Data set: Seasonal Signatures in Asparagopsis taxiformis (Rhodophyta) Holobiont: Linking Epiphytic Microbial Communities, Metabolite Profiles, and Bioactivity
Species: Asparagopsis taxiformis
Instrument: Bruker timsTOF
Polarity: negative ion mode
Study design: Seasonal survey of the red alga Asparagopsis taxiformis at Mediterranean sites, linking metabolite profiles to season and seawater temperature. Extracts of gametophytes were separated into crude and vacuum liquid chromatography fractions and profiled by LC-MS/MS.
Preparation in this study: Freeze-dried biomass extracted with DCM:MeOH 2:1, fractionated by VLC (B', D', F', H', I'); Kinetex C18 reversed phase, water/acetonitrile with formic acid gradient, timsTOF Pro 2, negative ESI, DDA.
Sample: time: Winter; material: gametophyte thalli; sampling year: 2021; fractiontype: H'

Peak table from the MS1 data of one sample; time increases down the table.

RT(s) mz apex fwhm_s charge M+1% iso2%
853 473.2829 3.4e3 5 - - -
853 937.5879 1.1e3 9 - - -
856 366.1660 2.6e3 33 - - -
856 118.9270 1.4e3 36 - - -
856 489.2694 1.2e3 9 - - -
856 997.6088 1.2e3 6 - - -
859 419.1516 2.5e3 27 - - -
859 611.4687 2.1e3 20 - - -
860 199.1708 4.5e3 7 - - -
860 327.1799 1.5e3 29 - - -
863 375.2936 2.2e3 27 - - -
863 443.1415 1.9e3 35 - - -
863 919.4433 1.7e3 21 - - -
864 469.2387 1.5e3 42 - - -
865 533.3520 3.1e3 31 - - -
865 429.2475 2.7e3 46 - - -
865 449.2944 1.6e3 22 - - -
865 807.5264 1.2e3 12 - - -
866 225.1864 3.1e3 4 - - -
866 343.2677 1.6e3 24 - - -
866 236.1057 1.3e3 16 - - -
867 467.2312 2.4e3 31 - - -
867 312.2912 2.2e3 36 - - -
867 587.3393 1.5e3 16 - - -
867 367.1644 1.5e3 23 - - -
868 677.5493 2.7e3 30 1 53 -
868 446.2420 1.6e3 21 - - -
868 299.0446 1.0e3 7 - - -
869 519.3908 2.8e3 26 - - -
869 701.5942 1.8e3 27 - - -
869 617.4825 1.7e3 28 - - -
869 172.8431 1.4e3 33 - - -
870 172.9581 2.6e3 39 - - -
870 213.1859 2.3e3 7 - - -
870 534.3537 1.4e3 18 - - -
871 453.2710 2.5e3 31 - - -
871 307.1959 2.1e3 26 - - -
871 641.5732 1.9e3 35 1 59 -
871 100.9336 1.8e3 33 - - -
872 475.3862 1.5e3 28 - - -
872 679.5480 1.4e3 21 - - -
873 534.4091 2.0e3 30 - - -
873 261.0601 1.6e3 24 - - -
873 520.3932 1.5e3 14 - - -
874 250.1449 2.2e3 4 - - -
874 465.2246 1.4e3 22 - - -
875 567.4630 3.3e3 22 1 43 -
875 593.4788 2.2e3 22 - - -
876 690.2833 1.6e3 8 - - -
876 156.9549 1.6e3 43 - - -
877 118.9268 1.5e3 20 - - -
879 239.2020 3.1e3 8 - - -
880 221.0673 1.7e3 40 - - -
883 883.5574 2.1e3 17 - - -
886 823.5360 1.7e3 14 - - -
